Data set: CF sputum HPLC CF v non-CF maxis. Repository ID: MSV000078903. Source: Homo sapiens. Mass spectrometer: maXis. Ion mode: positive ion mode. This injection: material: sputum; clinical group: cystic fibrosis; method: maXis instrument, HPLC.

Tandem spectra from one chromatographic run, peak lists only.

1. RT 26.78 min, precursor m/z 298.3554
m/z	RelativeIntensity
95.086	15
109.103	15
125.091	12
148.861	13
153.131	12
156.174	20
157.182	12
158.193	24
159.194	17
160.203	14
180.194	13
186.221	100
187.226	24
190.031	13
199.000	12
200.884	14
201.042	16
216.988	13

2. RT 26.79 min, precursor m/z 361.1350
m/z	RelativeIntensity
144.080	12
158.978	10
174.092	26
186.970	24
192.102	13
196.106	41
200.103	13
205.111	18
256.003	100
257.007	11
258.000	82
259.015	16
269.140	12
269.244	13
325.100	13
334.152	11
348.182	18
352.168	11

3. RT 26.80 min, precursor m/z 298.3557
m/z	RelativeIntensity
133.064	20
136.122	14
156.171	39
158.189	69
158.964	15
159.191	18
184.203	15
184.881	14
185.988	15
186.222	100
187.241	14
188.237	17
243.075	14
252.257	14
253.127	20
264.273	13
282.321	15

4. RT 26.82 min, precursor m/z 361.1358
m/z	RelativeIntensity
146.096	11
148.076	12
153.089	9
174.093	31
188.105	15
189.095	9
192.101	16
196.103	63
210.116	23
218.120	10
256.004	100
257.141	10
258.000	59
259.997	13
325.094	14
336.141	12
348.178	11
353.123	10

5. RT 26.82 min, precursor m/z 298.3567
m/z	RelativeIntensity
84.107	10
98.973	11
118.088	10
125.094	11
133.061	10
156.173	12
157.182	10
158.189	83
159.196	19
165.017	11
165.045	11
166.997	11
169.102	9
173.110	11
186.221	100
187.227	13
188.226	9
211.078	12

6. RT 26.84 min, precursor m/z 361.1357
m/z	RelativeIntensity
158.975	18
161.084	10
169.077	13
174.090	21
175.099	14
188.109	15
188.967	11
189.094	16
192.101	14
196.104	31
197.108	11
218.112	10
256.004	100
258.002	47
326.099	12
334.153	11
336.149	9
348.183	15

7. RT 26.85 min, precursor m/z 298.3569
m/z	RelativeIntensity
109.101	11
120.082	12
135.080	14
142.172	17
156.173	14
158.071	13
158.191	79
159.195	11
184.201	21
185.202	12
186.221	100
187.223	34
188.234	12
216.125	14
248.884	12
265.030	13
282.313	11

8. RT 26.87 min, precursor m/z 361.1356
m/z	RelativeIntensity
158.976	13
160.975	16
174.092	25
175.097	23
186.969	13
188.106	9
189.092	10
192.103	14
196.102	34
200.107	11
203.091	17
216.119	11
256.004	100
257.010	10
258.000	87
259.998	26
294.128	10
325.095	12

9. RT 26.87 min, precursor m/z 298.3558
m/z	RelativeIntensity
91.051	11
127.958	9
135.071	11
154.937	9
156.171	10
158.190	100
159.197	10
183.082	10
184.119	9
184.206	7
186.221	97
186.870	9
187.225	10
197.981	9
199.972	9
237.997	11

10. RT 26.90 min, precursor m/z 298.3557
m/z	RelativeIntensity
111.012	11
123.082	12
143.084	14
143.124	13
156.174	27
158.106	11
158.189	100
159.194	11
178.137	11
184.204	16
186.223	63
187.228	22
189.984	14
208.845	11
268.068	12

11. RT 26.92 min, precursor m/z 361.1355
m/z	RelativeIntensity
158.976	20
161.087	11
169.077	15
174.092	17
175.093	11
176.086	10
188.106	11
189.075	11
189.094	15
196.102	46
203.095	10
216.125	11
256.005	100
257.006	14
258.002	54
259.001	12
294.126	11
326.094	11

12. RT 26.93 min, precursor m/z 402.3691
m/z	RelativeIntensity
95.086	3
109.101	4
111.119	3
116.032	3
140.078	4
164.030	3
164.147	3
184.073	6
202.974	4
221.019	3
225.110	3
282.960	4
283.097	4
283.263	100
284.267	21
285.266	12
286.268	6
400.258	3
